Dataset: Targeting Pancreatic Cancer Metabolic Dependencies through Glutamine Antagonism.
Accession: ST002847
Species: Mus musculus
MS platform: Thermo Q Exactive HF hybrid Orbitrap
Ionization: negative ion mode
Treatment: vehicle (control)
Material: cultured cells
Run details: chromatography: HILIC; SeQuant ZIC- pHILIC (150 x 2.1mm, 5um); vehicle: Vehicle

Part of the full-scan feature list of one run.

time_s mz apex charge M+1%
603 89.042 5.9e4 - -
603 152.994 3.1e4 - -
603 267.024 3.0e4 - -
605 94.996 1.2e5 - -
605 155.946 3.1e4 - -
605 76.981 3.0e4 - -
605 122.012 2.9e4 - -
606 128.036 9.3e4 - -
606 172.998 3.9e4 - -
606 268.104 3.2e4 - -
607 346.055 1.5e5 1 7
607 338.003 6.3e4 - -
607 201.076 3.1e4 - -
608 191.055 8.2e4 - -
608 169.097 7.1e4 - -
608 201.087 6.5e4 - -
608 147.029 2.5e4 - -
610 96.976 1.1e5 - -
610 94.997 1.0e5 - -
610 168.049 6.4e4 - -
610 166.093 5.2e4 - -
610 172.916 3.9e4 - -
610 172.999 3.5e4 - -
610 445.130 3.1e4 - -
610 155.946 3.0e4 - -
610 76.981 2.7e4 - -
611 320.091 3.7e4 - -
612 94.962 9.9e4 - -
612 174.954 7.0e4 - -
613 202.082 1.1e5 1 7
613 121.028 1.1e5 - -
613 76.957 3.0e4 - -
615 85.028 1.4e5 - -
615 94.963 1.1e5 - -
615 166.974 1.0e5 - -
615 127.983 9.8e4 - -
615 78.958 9.7e4 - -
615 408.161 5.6e4 1 18
615 140.071 5.2e4 - -
616 199.000 7.1e4 - -
616 89.041 5.8e4 - -
616 216.830 3.1e4 - -
616 273.120 3.1e4 - -
617 214.832 9.5e4 - -
617 212.834 7.2e4 - -
619 161.056 9.6e4 - -
619 223.797 9.4e4 - -
619 221.799 6.4e4 - -
619 166.015 5.9e4 - -
619 77.968 3.7e4 - -
620 168.049 5.4e4 - -
620 225.795 4.0e4 - -
620 244.067 3.0e4 - -
620 224.802 2.8e4 - -
621 127.896 1.1e5 - -
621 243.045 6.0e4 - -
621 166.014 5.0e4 - -
621 163.060 3.3e4 - -
621 110.974 3.3e4 - -
621 223.027 3.0e4 - -
623 181.026 1.3e5 - -
623 94.963 1.1e5 - -
623 305.044 8.1e4 1 11
623 91.005 3.7e4 - -
623 196.064 3.1e4 - -
624 261.011 2.8e4 - -
626 181.116 1.1e5 - -
626 239.030 6.9e4 - -
626 224.012 4.4e4 - -
626 122.008 4.2e4 - -
627 167.836 1.2e5 - -
627 71.013 8.1e4 - -
627 171.830 7.2e4 - -
627 179.055 6.1e4 - -
627 195.810 6.1e4 - -
627 78.062 2.5e4 - -
628 169.833 1.5e5 - -
628 197.807 7.4e4 - -
628 134.836 5.7e4 - -
628 78.061 5.4e4 - -
628 132.839 5.2e4 - -
628 78.073 4.9e4 - -
628 199.804 4.7e4 - -
628 196.040 3.9e4 - -
628 229.071 3.5e4 - -
628 191.018 3.4e4 - -
628 110.975 2.7e4 - -
628 328.061 2.6e4 - -
628 216.295 2.5e4 - -
628 217.805 2.5e4 - -
630 134.893 1.4e5 - -
630 326.064 8.4e4 - -
630 122.009 6.2e4 - -
630 121.966 6.0e4 - -
630 132.895 5.3e4 - -
630 262.995 4.7e4 - -
630 208.990 4.6e4 - -
630 260.997 4.3e4 - -
630 189.076 3.6e4 - -
630 215.055 3.5e4 - -
630 170.833 2.9e4 - -
630 329.123 2.9e4 - -
630 192.033 2.5e4 - -
631 121.988 8.5e4 - -
631 321.048 5.3e4 - -
631 358.125 3.9e4 - -
631 206.071 2.7e4 - -
631 102.055 2.7e4 - -
631 231.098 2.6e4 - -
631 249.024 2.5e4 - -
631 152.870 2.5e4 - -
632 267.034 1.5e5 - -
632 207.067 1.4e5 1 7
632 245.113 1.4e5 1 12
632 146.045 9.2e4 - -
632 119.034 8.4e4 - -
632 94.962 6.6e4 - -
632 121.966 5.5e4 - -
632 188.067 5.2e4 - -
632 216.992 4.9e4 - -
632 362.025 4.9e4 - -
632 286.044 4.7e4 - -
632 306.012 3.1e4 - -
632 266.038 2.6e4 - -
634 232.093 1.5e5 - -
634 412.071 1.3e5 - -
634 259.104 1.3e5 - -
634 331.071 1.0e5 - -
634 378.096 9.5e4 - -
634 170.045 9.0e4 - -
634 131.045 9.0e4 - -
634 418.111 7.8e4 - -
634 96.986 6.9e4 - -
634 220.082 6.2e4 - -
634 277.050 6.2e4 - -
634 371.007 6.1e4 - -
634 78.083 5.8e4 - -
634 132.894 5.3e4 - -
634 78.071 5.2e4 - -
634 174.946 5.1e4 - -
634 228.098 4.9e4 - -
634 176.056 4.7e4 - -
634 268.800 4.0e4 - -
634 140.071 2.7e4 - -
634 270.797 2.7e4 - -
634 94.907 2.6e4 - -
634 78.094 2.5e4 - -
635 169.097 1.6e5 - -
635 175.072 1.1e5 - -
635 406.901 8.3e4 1 26
635 335.901 8.0e4 - -
635 121.986 7.4e4 - -
635 121.964 6.6e4 - -
635 162.838 6.6e4 - -
635 78.060 6.0e4 - -
635 122.007 5.7e4 - -
635 136.876 5.0e4 - -
635 440.870 4.0e4 - -
635 304.015 4.0e4 - -
635 313.039 3.5e4 - -
635 411.075 2.5e4 - -
637 78.958 1.7e5 - -
637 329.922 1.6e5 - -
637 275.934 7.2e4 - -
637 260.917 7.0e4 - -
637 315.904 5.5e4 - -
637 138.859 4.4e4 - -
637 380.904 3.7e4 - -
637 232.988 3.3e4 - -
637 246.126 3.2e4 - -
637 361.973 3.0e4 - -
637 316.901 2.9e4 - -
637 154.026 2.8e4 - -
637 248.070 2.7e4 - -
638 259.920 1.4e5 - -
638 308.002 7.3e4 - -
638 247.060 7.1e4 - -
638 396.864 6.1e4 - -
638 138.874 6.0e4 - -
638 78.082 5.1e4 - -
638 78.071 4.5e4 - -
638 487.937 3.2e4 - -
638 200.950 2.9e4 - -
638 272.088 2.6e4 - -
638 334.912 2.5e4 - -
639 310.901 1.3e5 - -
639 346.890 8.3e4 - -
639 277.930 5.3e4 - -
639 78.059 4.5e4 - -
639 191.019 4.3e4 - -
639 254.938 4.1e4 - -
639 348.887 3.7e4 - -
639 251.944 2.8e4 - -
641 252.941 1.3e5 - -
641 92.911 5.6e4 - -
641 121.987 5.6e4 - -
641 94.907 4.0e4 - -
641 232.861 3.5e4 - -
641 245.988 3.4e4 - -
641 245.077 3.3e4 - -
641 98.948 3.2e4 - -
641 142.971 3.2e4 - -
642 197.957 1.5e5 - -
642 234.930 9.1e4 1 24
642 165.978 7.3e4 - -
642 293.890 3.2e4 - -
644 199.953 6.4e4 - -
644 72.942 6.4e4 - -
644 70.945 6.3e4 - -
644 98.948 4.0e4 - -
644 87.971 3.2e4 - -
644 140.974 3.0e4 - -
645 96.952 9.2e4 - -
645 370.868 7.1e4 1 31
645 89.968 2.9e4 - -
645 294.887 2.6e4 - -
646 364.888 1.4e5 1 22
646 242.013 6.5e4 - -
646 211.000 6.4e4 - -
646 122.009 5.7e4 - -
646 78.083 5.3e4 - -
646 78.072 5.1e4 - -
646 92.943 5.1e4 - -
646 346.877 4.4e4 - -
646 780.565 3.5e4 - -
647 142.025 1.4e5 - -
647 287.911 1.4e5 - -
647 234.921 1.2e5 - -
647 242.147 1.1e5 - -
647 96.986 1.0e5 - -
647 292.162 6.7e4 - -
647 321.002 5.5e4 - -
647 78.061 4.9e4 - -
647 68.995 3.8e4 - -
647 98.983 3.6e4 - -
647 348.874 2.6e4 - -
647 318.009 2.5e4 - -
649 154.946 1.6e5 - -
649 215.088 1.4e5 - -
649 319.006 1.3e5 - -
649 121.988 1.2e5 - -
649 283.029 9.7e4 - -
649 268.901 9.6e4 - -
649 361.006 7.6e4 - -
649 208.987 7.2e4 - -
649 221.046 7.0e4 - -
649 289.908 6.5e4 - -
649 212.928 6.0e4 - -
649 122.010 5.4e4 - -
649 78.072 5.1e4 - -
649 377.001 4.2e4 - -
649 270.898 4.0e4 - -
649 290.905 3.9e4 - -
649 105.018 3.5e4 - -
649 173.957 3.4e4 - -
649 352.027 2.8e4 - -
649 78.077 2.7e4 - -
650 211.083 1.1e5 - -
650 211.931 1.1e5 - -
650 177.039 1.0e5 - -
650 121.989 8.7e4 - -
650 216.971 8.5e4 - -
650 208.879 8.4e4 - -
650 549.173 7.6e4 - -
650 131.034 6.9e4 - -
650 298.027 6.6e4 - -
650 208.989 5.9e4 - -
650 78.086 5.4e4 - -
650 121.992 5.4e4 - -
650 173.081 4.1e4 - -
650 607.132 3.9e4 - -
650 121.994 3.4e4 - -
650 377.084 3.3e4 - -
650 89.008 3.2e4 - -
650 127.983 3.2e4 - -
650 239.076 3.0e4 - -
650 78.074 3.0e4 - -
650 122.023 2.9e4 - -
650 129.012 2.9e4 - -
650 78.049 2.7e4 - -
650 145.061 2.5e4 - -
650 282.033 2.5e4 - -
652 117.018 1.6e5 - -
652 177.040 1.4e5 - -
652 217.087 1.1e5 - -
652 118.073 1.0e5 - -
652 479.116 9.6e4 - -
652 121.965 9.2e4 - -
652 78.061 9.2e4 - -
652 78.083 8.4e4 - -
652 487.951 6.6e4 - -
652 176.055 6.5e4 - -
652 116.034 5.7e4 - -
652 187.096 5.5e4 - -
652 159.066 5.4e4 - -
652 88.003 4.5e4 - -
652 282.064 4.3e4 - -
652 350.030 4.0e4 - -
652 203.092 3.5e4 - -
652 481.112 3.3e4 - -
652 121.999 3.2e4 - -
652 142.049 3.2e4 - -
652 112.998 3.2e4 - -
652 78.049 3.2e4 - -
652 419.176 3.2e4 - -
652 161.045 3.0e4 - -
652 78.075 2.8e4 - -
652 78.096 2.8e4 - -
652 129.018 2.6e4 - -
652 72.008 2.6e4 - -
654 134.893 1.6e5 - -
654 121.988 1.3e5 - -
654 75.008 1.0e5 - -
654 154.095 1.0e5 - -
654 145.049 9.8e4 - -
654 187.060 8.3e4 - -
654 171.045 8.1e4 - -
654 78.084 7.5e4 - -
654 167.836 7.5e4 - -
654 136.890 6.5e4 - -
654 159.065 6.3e4 - -
654 216.973 5.6e4 - -
654 417.178 5.3e4 - -
654 78.072 5.3e4 - -
654 181.071 5.1e4 - -
654 367.104 4.7e4 - -
654 164.835 4.6e4 - -
654 152.871 3.9e4 - -
654 170.832 3.7e4 - -
654 78.095 3.7e4 - -
654 238.107 3.6e4 - -
654 241.071 3.5e4 - -
654 376.135 3.4e4 - -
654 189.076 3.4e4 - -
654 305.248 3.2e4 - -
654 196.040 3.1e4 - -
654 175.060 3.1e4 - -
654 122.032 2.9e4 - -
654 114.900 2.7e4 - -
654 233.102 2.6e4 - -
654 143.034 2.6e4 - -
655 160.841 1.3e5 - -
655 162.838 1.0e5 - -
655 78.084 6.3e4 - -
655 132.895 5.0e4 - -
655 185.080 5.0e4 - -
655 138.859 4.9e4 - -
655 152.994 4.8e4 - -
655 157.050 4.4e4 - -
655 217.071 4.3e4 - -
655 383.099 4.3e4 - -
655 129.054 4.0e4 - -
655 136.891 3.5e4 - -
655 78.077 2.7e4 - -
655 125.000 2.6e4 - -
655 157.061 2.6e4 - -
655 110.023 2.5e4 - -
655 121.944 2.5e4 - -
655 149.045 2.5e4 - -
657 135.970 1.5e5 - -
657 154.026 1.0e5 - -
657 169.833 9.1e4 - -
657 118.026 9.0e4 - -
657 122.011 8.0e4 - -
657 121.966 7.4e4 - -
657 78.061 6.1e4 - -
657 78.073 5.6e4 - -
657 132.839 4.9e4 - -
657 78.085 4.8e4 - -
657 185.081 4.1e4 - -
657 309.279 3.7e4 - -
657 187.097 3.5e4 - -
657 322.094 3.2e4 - -
657 297.242 2.5e4 - -
657 122.084 2.4e4 - -
658 197.807 9.3e4 - -
658 100.055 8.7e4 - -
658 195.810 8.0e4 - -
658 93.044 6.6e4 - -
658 157.050 5.7e4 - -
658 195.999 5.5e4 - -
658 226.048 5.4e4 - -
658 134.836 5.3e4 - -
658 199.804 5.0e4 - -
658 111.007 4.9e4 - -
658 114.900 4.8e4 - -
658 132.839 4.6e4 - -
658 140.071 3.8e4 - -
658 199.169 2.8e4 - -
658 254.220 2.7e4 - -
658 89.008 2.7e4 - -
658 123.035 2.7e4 - -
658 223.028 2.5e4 - -
660 154.027 1.2e5 - -
660 118.027 1.1e5 - -
660 118.073 1.0e5 - -
660 162.076 8.8e4 - -
660 221.031 5.8e4 - -
660 387.163 5.0e4 - -
660 140.070 4.9e4 - -
